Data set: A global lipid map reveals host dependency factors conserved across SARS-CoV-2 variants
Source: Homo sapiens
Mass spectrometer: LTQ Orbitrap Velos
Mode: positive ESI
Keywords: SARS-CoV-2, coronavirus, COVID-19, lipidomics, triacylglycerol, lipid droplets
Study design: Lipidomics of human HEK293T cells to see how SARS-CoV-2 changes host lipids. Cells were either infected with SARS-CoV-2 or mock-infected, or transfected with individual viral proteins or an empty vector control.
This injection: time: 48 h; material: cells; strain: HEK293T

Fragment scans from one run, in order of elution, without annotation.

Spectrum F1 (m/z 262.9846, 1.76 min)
105.0224 | 100 / 121.1265 | 50 / 203.0684 | 37 / 221.1885 | 18 / 246.1564 | 17 / 123.1054 | 10 / 244.2860 | 8 / 208.1515 | 6 / 161.1369 | 5

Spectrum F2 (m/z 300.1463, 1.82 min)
268.3003 | 100 / 283.3347 | 66 / 238.2437 | 14 / 174.1983 | 10 / 225.2426 | 9 / 229.0237 | 8 / 237.1738 | 7 / 170.0479 | 7 / 211.2566 | 6 / 224.2053 | 6 / 125.1121 | 5

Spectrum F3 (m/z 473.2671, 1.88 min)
391.1183 | 100 / 355.1675 | 39 / 345.0751 | 36 / 456.3681 | 34 / 415.0188 | 33 / 454.8798 | 31 / 412.3324 | 31 / 321.1153 | 28 / 211.1663 | 27 / 361.1576 | 25 / 437.3580 | 21 / 223.1517 | 16 / 181.1482 | 15 / 329.2284 | 14 / 351.1386 | 14 / 303.0593 | 9 / 341.4053 | 8 / 333.0377 | 8 / 285.1127 | 6

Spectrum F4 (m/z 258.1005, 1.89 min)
258.0974 | 100 / 191.8084 | 2 / 100.0120 | 2 / 240.1342 | 2 / 195.9322 | 2 / 203.9144 | 2 / 113.0599 | 2 / 139.9057 | 1

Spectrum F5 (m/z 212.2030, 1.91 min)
179.1396 | 100 / 184.2378 | 81 / 136.0196 | 55 / 194.1809 | 48 / 141.1869 | 8 / 99.1365 | 5

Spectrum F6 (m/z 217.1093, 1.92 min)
173.1226 | 100 / 199.2432 | 45 / 155.1347 | 24 / 189.1243 | 8 / 157.0844 | 8 / 129.1286 | 6 / 158.0672 | 5 / 85.0793 | 5

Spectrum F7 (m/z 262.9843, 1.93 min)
105.0878 | 100 / 193.1058 | 14 / 191.1307 | 13 / 181.0357 | 11 / 221.1327 | 9 / 99.1238 | 7

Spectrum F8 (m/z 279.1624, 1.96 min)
220.9714 | 100 / 149.0245 | 34 / 143.9497 | 32 / 127.9318 | 30

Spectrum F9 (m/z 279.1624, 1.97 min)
205.1015 | 100 / 261.2713 | 35 / 149.1594 | 23 / 220.9785 | 15 / 237.2110 | 8 / 243.2347 | 8 / 166.9328 | 7 / 238.2449 | 6 / 196.8354 | 6 / 223.0944 | 5 / 119.0701 | 4

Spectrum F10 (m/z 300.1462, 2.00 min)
283.2468 | 100 / 242.0711 | 89 / 282.2834 | 84 / 239.9668 | 79 / 165.1969 | 34 / 281.2310 | 28 / 200.1440 | 21 / 183.1049 | 19 / 99.0056 | 16 / 257.8535 | 16 / 152.0588 | 13

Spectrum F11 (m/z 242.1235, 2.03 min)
225.1287 | 100 / 224.1198 | 41 / 182.0954 | 6 / 207.1605 | 5 / 200.9309 | 5

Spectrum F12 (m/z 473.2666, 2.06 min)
267.0643 | 100 / 415.2776 | 81 / 301.9547 | 59 / 391.0432 | 58 / 462.5446 | 56 / 399.2753 | 50 / 353.1681 | 42 / 455.3329 | 36 / 388.1884 | 33 / 428.9865 | 32 / 390.1306 | 25 / 313.2578 | 25 / 339.0590 | 25 / 409.1608 | 24 / 456.7820 | 20 / 379.0681 | 19 / 211.1779 | 19 / 369.0101 | 19 / 161.1385 | 12 / 430.8401 | 10 / 416.5005 | 8 / 381.0959 | 7

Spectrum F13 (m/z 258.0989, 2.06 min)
258.0970 | 100 / 142.1592 | 2 / 112.9181 | 2 / 180.1952 | 2 / 105.8970 | 2

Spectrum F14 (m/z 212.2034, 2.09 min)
72.0856 | 100 / 195.2480 | 85 / 136.1675 | 28 / 152.1871 | 28 / 180.2223 | 26 / 179.2305 | 25 / 194.1416 | 20 / 84.1138 | 12 / 148.1158 | 10 / 156.1419 | 9 / 153.1367 | 4

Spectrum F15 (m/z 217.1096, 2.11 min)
173.1272 | 100 / 199.2367 | 72 / 128.9345 | 21 / 158.0848 | 13 / 89.0867 | 10 / 130.1059 | 6 / 159.1986 | 4 / 85.0189 | 4

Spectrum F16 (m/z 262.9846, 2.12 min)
245.1754 | 100 / 181.0380 | 98 / 105.0216 | 55 / 123.0639 | 52 / 205.1635 | 36 / 203.1376 | 27 / 175.2070 | 26 / 222.0547 | 21 / 131.9996 | 11

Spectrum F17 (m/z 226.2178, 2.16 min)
208.2585 | 100 / 209.2312 | 91 / 167.1908 | 86 / 166.1931 | 67 / 156.1480 | 16 / 180.1958 | 15 / 185.0193 | 14 / 184.2270 | 12

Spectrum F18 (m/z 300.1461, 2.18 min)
283.2859 | 100 / 282.2807 | 34 / 268.3257 | 31 / 241.2240 | 11 / 97.1159 | 10 / 109.1204 | 8 / 264.9457 | 7 / 198.0667 | 7 / 254.3150 | 6

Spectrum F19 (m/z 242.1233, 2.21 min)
225.0750 | 100 / 224.2019 | 92 / 196.0699 | 43 / 214.2356 | 36 / 207.1903 | 19 / 156.1797 | 8 / 153.0405 | 5 / 169.2050 | 4

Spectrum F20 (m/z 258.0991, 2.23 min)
258.0979 | 100 / 156.9158 | 1 / 104.1072 | 1 / 159.9293 | 1 / 164.8245 | 1 / 166.1602 | 1 / 220.0877 | 1 / 179.0404 | 1

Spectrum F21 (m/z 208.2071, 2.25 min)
208.2068 | 100 / 91.0548 | 2 / 100.0158 | 1 / 186.1252 | 1 / 115.0532 | 1 / 176.8556 | 1 / 109.1224 | 1 / 95.8613 | 1 / 99.0128 | 1

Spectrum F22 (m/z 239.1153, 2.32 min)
133.0320 | 100 / 89.0037 | 76 / 177.0843 | 47 / 151.0377 | 40 / 221.1726 | 14 / 107.0915 | 12 / 195.1464 | 11 / 135.1285 | 4

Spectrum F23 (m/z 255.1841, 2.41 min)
237.2602 | 100 / 209.1518 | 14 / 195.1899 | 12 / 84.9694 | 11 / 181.1713 | 10 / 196.0182 | 8 / 219.0851 | 8 / 170.1626 | 6 / 177.0712 | 6 / 170.9631 | 4

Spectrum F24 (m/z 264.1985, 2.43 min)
249.1270 | 100 / 189.1631 | 85 / 141.9850 | 67 / 164.1063 | 56 / 158.1129 | 46 / 218.2389 | 45 / 176.0359 | 34 / 236.2934 | 30 / 206.1604 | 29 / 84.1004 | 25 / 220.0721 | 25 / 157.0202 | 17 / 118.0112 | 16

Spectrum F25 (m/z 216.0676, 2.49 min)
128.0288 | 100 / 148.1643 | 30 / 184.1279 | 27 / 155.1882 | 22 / 111.0505 | 17 / 95.1074 | 15 / 142.1237 | 7 / 140.0187 | 5

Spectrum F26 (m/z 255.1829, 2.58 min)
173.0384 | 100 / 237.2276 | 95 / 186.9479 | 80 / 155.0797 | 66 / 198.9656 | 37 / 195.1927 | 33 / 143.1331 | 32 / 197.1494 | 24 / 227.0820 | 21 / 96.0487 | 18 / 91.1160 | 15 / 100.1199 | 15 / 238.0559 | 13 / 209.1921 | 13 / 182.8649 | 11 / 194.0740 | 11 / 156.0341 | 7 / 171.0841 | 7 / 177.0814 | 7 / 149.0797 | 7 / 212.0741 | 6

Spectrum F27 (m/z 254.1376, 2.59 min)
236.2858 | 100 / 180.1502 | 34 / 193.2211 | 25 / 222.2738 | 13 / 139.1776 | 9 / 137.1805 | 9 / 112.0433 | 6

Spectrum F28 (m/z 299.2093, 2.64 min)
198.1572 | 100 / 281.2064 | 51 / 238.0759 | 16 / 155.1481 | 13 / 256.2352 | 13 / 282.2789 | 11 / 267.2655 | 11 / 151.0629 | 10 / 217.1222 | 9 / 255.1451 | 8 / 164.0085 | 8 / 199.1760 | 7 / 268.3022 | 5 / 225.2219 | 5 / 153.1584 | 5 / 228.1876 | 5 / 291.2464 | 4 / 184.1770 | 4

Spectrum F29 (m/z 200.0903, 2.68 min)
182.1780 | 100 / 171.0813 | 63 / 99.0990 | 40 / 164.1961 | 24 / 140.1634 | 22 / 81.1031 | 22 / 183.0914 | 20 / 58.0557 | 17 / 90.9434 | 12 / 156.0277 | 9 / 70.0259 | 8 / 73.0780 | 5

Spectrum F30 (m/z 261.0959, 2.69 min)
155.1337 | 100 / 173.1630 | 32 / 243.2313 | 27 / 172.2013 | 20 / 217.2233 | 18 / 200.1702 | 8 / 233.9892 | 8 / 225.1078 | 7 / 133.1165 | 5 / 242.2844 | 5 / 147.1007 | 5 / 144.0866 | 4

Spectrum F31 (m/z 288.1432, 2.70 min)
255.2477 | 100 / 199.1617 | 83 / 256.1831 | 45 / 182.0921 | 34 / 270.1332 | 26 / 269.2086 | 18 / 226.0384 | 15 / 113.9152 | 11 / 156.1566 | 9 / 200.0817 | 9 / 224.0952 | 8 / 271.0801 | 8 / 153.9440 | 7 / 161.1862 | 7 / 215.9395 | 6 / 218.0339 | 6 / 211.2344 | 5 / 90.0846 | 4

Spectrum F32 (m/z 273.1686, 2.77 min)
211.9962 | 100 / 191.0855 | 58 / 256.2728 | 48 / 185.0677 | 42 / 215.0760 | 35 / 202.8830 | 35 / 201.1782 | 29 / 137.0771 | 28 / 241.1301 | 28 / 204.9994 | 20 / 213.0692 | 20 / 199.1197 | 17 / 173.1626 | 13 / 231.1682 | 12 / 245.2917 | 7 / 184.0814 | 6

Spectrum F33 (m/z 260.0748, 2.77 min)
260.0726 | 100 / 132.0484 | 21 / 155.0686 | 8 / 129.0532 | 7 / 216.0667 | 4 / 155.0494 | 4 / 172.1535 | 3 / 128.0147 | 3 / 99.8846 | 2 / 241.1217 | 2 / 163.0090 | 1 / 171.1494 | 1 / 100.0096 | 1

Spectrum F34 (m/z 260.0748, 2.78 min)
171.2209 | 100 / 154.9994 | 35 / 172.1424 | 29 / 132.1037 | 28 / 216.2200 | 22 / 199.1241 | 17 / 243.2279 | 16 / 128.0252 | 12 / 129.0564 | 11 / 168.1869 | 11 / 202.0826 | 7 / 59.0058 | 7 / 227.2527 | 6 / 232.0169 | 5 / 158.1766 | 4

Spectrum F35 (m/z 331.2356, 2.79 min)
185.1174 | 100 / 199.1473 | 27 / 232.1572 | 26 / 270.2763 | 13 / 313.3234 | 10 / 187.2320 | 8 / 256.2245 | 7 / 253.0295 | 6

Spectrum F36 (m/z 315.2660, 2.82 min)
254.2129 | 100 / 315.2658 | 41

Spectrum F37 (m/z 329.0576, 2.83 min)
311.2450 | 100 / 253.0187 | 33 / 251.0845 | 15 / 310.3871 | 11 / 293.3167 | 8 / 117.0572 | 6 / 271.2230 | 6 / 219.1594 | 5 / 175.0185 | 5 / 246.9487 | 5 / 312.2243 | 5 / 255.2251 | 5 / 272.3212 | 5 / 237.2378 | 5

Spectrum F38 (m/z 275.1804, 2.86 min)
275.1803 | 100 / 128.9542 | 18 / 234.9197 | 4 / 193.1026 | 2 / 148.0446 | 1 / 174.1340 | 1 / 180.0341 | 1 / 229.1335 | 1 / 135.0625 | 1

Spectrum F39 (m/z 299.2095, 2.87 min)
299.2091 | 100 / 198.1610 | 38 / 155.1186 | 21 / 234.9785 | 14 / 254.2131 | 7 / 222.9788 | 4 / 292.9550 | 4 / 179.9359 | 4 / 123.9226 | 4 / 238.0883 | 4 / 283.8817 | 4 / 164.8633 | 4 / 134.9219 | 4 / 164.0271 | 4 / 278.9120 | 3 / 107.9269 | 3 / 164.8509 | 3 / 121.0851 | 3

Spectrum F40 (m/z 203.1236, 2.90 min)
121.1281 | 100 / 179.8570 | 28 / 143.0703 | 23 / 158.1204 | 16 / 103.1272 | 15 / 142.1198 | 11 / 60.0514 | 6 / 161.1147 | 6

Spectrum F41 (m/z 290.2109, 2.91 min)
183.9694 | 100 / 290.2104 | 64 / 267.0595 | 36 / 204.9639 | 20 / 135.9322 | 19 / 195.8867 | 17 / 160.8607 | 17 / 223.7728 | 17 / 192.0538 | 16 / 123.8381 | 16 / 250.2507 | 16

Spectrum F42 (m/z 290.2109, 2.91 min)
273.0646 | 100 / 272.3311 | 89 / 232.2611 | 57 / 249.0908 | 39 / 184.0281 | 35 / 254.2203 | 22 / 164.0428 | 20 / 161.1375 | 19 / 260.2982 | 17 / 227.0255 | 12 / 202.0087 | 8 / 271.2441 | 8 / 254.9498 | 7 / 167.0820 | 6 / 245.1178 | 6 / 230.1813 | 4 / 200.1838 | 4 / 128.9259 | 4

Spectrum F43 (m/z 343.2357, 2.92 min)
201.1608 | 100 / 343.2357 | 56 / 199.1452 | 32 / 116.0712 | 20 / 282.2440 | 16 / 197.1295 | 5

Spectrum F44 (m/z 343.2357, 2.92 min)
201.1706 | 100 / 282.2775 | 20 / 199.1701 | 16

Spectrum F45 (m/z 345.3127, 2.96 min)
284.2597 | 100 / 345.3132 | 47 / 262.9828 | 14 / 104.9929 | 9

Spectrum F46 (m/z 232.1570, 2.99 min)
107.0532 | 100 / 170.1172 | 24 / 89.0581 | 13

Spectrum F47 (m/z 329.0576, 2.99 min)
311.2330 | 100 / 252.9976 | 18 / 312.3780 | 17 / 251.1326 | 10 / 297.0851 | 8 / 271.2760 | 7 / 255.2639 | 5 / 75.0689 | 4

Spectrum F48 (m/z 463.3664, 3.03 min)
446.2089 | 100 / 376.3806 | 77 / 445.3352 | 39 / 278.3298 | 10 / 308.1953 | 8 / 403.4028 | 8 / 365.3723 | 7 / 362.2891 | 7 / 285.8668 | 7 / 381.4052 | 6 / 382.4007 | 6 / 427.3870 | 6 / 383.2709 | 5 / 421.3087 | 5 / 379.2611 | 5 / 419.3923 | 4 / 438.3258 | 4 / 406.3821 | 4

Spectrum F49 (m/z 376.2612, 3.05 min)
293.1437 | 100 / 358.2544 | 76 / 317.9711 | 53 / 319.0769 | 51 / 209.2203 | 50 / 88.1052 | 46 / 302.2898 | 43 / 341.3428 | 32 / 136.1369 | 13 / 316.3893 | 12 / 359.2731 | 11 / 294.2774 | 11 / 268.2798 | 10 / 277.3171 | 9 / 331.2492 | 8 / 314.1148 | 7 / 317.1081 | 7 / 173.1425 | 6 / 283.8025 | 6 / 184.1939 | 6 / 287.2831 | 5 / 303.2692 | 5

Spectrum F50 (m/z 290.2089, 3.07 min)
267.0599 | 100 / 290.2129 | 93 / 203.0833 | 69 / 198.0607 | 67 / 189.8208 | 65 / 199.0748 | 59 / 134.8226 | 58

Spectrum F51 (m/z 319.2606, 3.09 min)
301.2801 | 100 / 273.2307 | 48 / 283.1529 | 26 / 232.2021 | 21 / 225.1892 | 20 / 262.2701 | 15 / 213.0383 | 14 / 259.2666 | 12 / 261.2078 | 11 / 145.1282 | 10 / 237.2585 | 10 / 189.0947 | 8 / 193.1855 | 8 / 149.1910 | 5 / 109.1398 | 4 / 136.9794 | 4 / 262.9984 | 4

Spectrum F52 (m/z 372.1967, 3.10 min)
354.3380 | 100 / 128.9543 | 86 / 100.0122 | 80 / 324.0345 | 64 / 184.0111 | 60 / 134.9876 | 57 / 303.0763 | 55 / 278.9209 | 55 / 103.1040 | 53 / 109.0589 | 50 / 96.0398 | 49 / 113.9131 | 47 / 95.0636 | 47 / 104.1085 | 45

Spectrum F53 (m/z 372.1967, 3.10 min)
102.1308 | 100 / 314.3087 | 51 / 355.4355 | 41 / 354.3861 | 31 / 313.3256 | 25 / 353.4107 | 25 / 287.1630 | 21 / 311.3625 | 21 / 340.0859 | 15 / 259.2421 | 13 / 226.0513 | 12 / 111.1034 | 12 / 298.2739 | 11 / 190.0628 | 9 / 290.2674 | 8 / 198.2211 | 8 / 87.0081 | 8 / 312.3618 | 8 / 129.1049 | 8 / 222.1275 | 7 / 268.1677 | 7 / 169.9441 | 7

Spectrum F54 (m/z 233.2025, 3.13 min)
151.1508 | 100 / 152.1448 | 14 / 144.0739 | 6 / 216.8735 | 5

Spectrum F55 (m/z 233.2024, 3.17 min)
108.1270 | 100 / 215.2240 | 50 / 175.1870 | 36 / 187.1109 | 35 / 177.1726 | 28 / 69.0942 | 14 / 161.1324 | 4

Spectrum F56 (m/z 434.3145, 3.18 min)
376.3232 | 100 / 416.2943 | 70 / 311.1900 | 32 / 333.2165 | 26 / 336.2523 | 20 / 390.2520 | 17 / 347.2295 | 15 / 371.2376 | 14 / 302.2883 | 14 / 415.1597 | 13 / 293.2273 | 12 / 329.3248 | 11 / 178.2176 | 10 / 242.2849 | 9 / 328.3193 | 9 / 267.1693 | 9 / 317.0104 | 8 / 358.1276 | 7 / 344.8275 | 6 / 388.3398 | 6 / 146.1789 | 6 / 375.2066 | 6

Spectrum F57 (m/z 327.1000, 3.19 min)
244.9520 | 100 / 309.2372 | 51 / 250.9963 | 50 / 175.0049 | 21 / 253.2916 | 21 / 308.3125 | 14 / 291.1705 | 14 / 310.2424 | 9 / 153.1293 | 9 / 266.2641 | 8 / 222.0122 | 8 / 179.1750 | 7 / 299.1812 | 7 / 98.9798 | 6 / 271.2484 | 4 / 155.1001 | 4 / 177.1993 | 4

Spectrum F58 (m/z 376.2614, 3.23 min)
293.2776 | 100 / 358.2632 | 66 / 302.1899 | 44 / 209.0889 | 20 / 292.3022 | 6 / 275.3236 | 5 / 319.0814 | 5 / 359.3625 | 4

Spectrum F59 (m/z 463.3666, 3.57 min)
446.3067 | 100 / 376.3280 | 26 / 445.2798 | 13

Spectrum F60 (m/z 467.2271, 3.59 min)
450.3180 | 100 / 385.2020 | 90 / 449.4780 | 47 / 273.7159 | 44 / 333.2877 | 37 / 383.8093 | 19 / 311.1700 | 19 / 397.3107 | 17 / 406.2691 | 16 / 426.2812 | 16 / 279.1507 | 15 / 379.3767 | 15 / 448.5439 | 15 / 274.3344 | 14 / 325.3100 | 13 / 441.9529 | 13 / 326.1821 | 13 / 409.2771 | 13 / 153.0077 | 12 / 340.1320 | 12 / 337.2371 | 11 / 421.4803 | 11
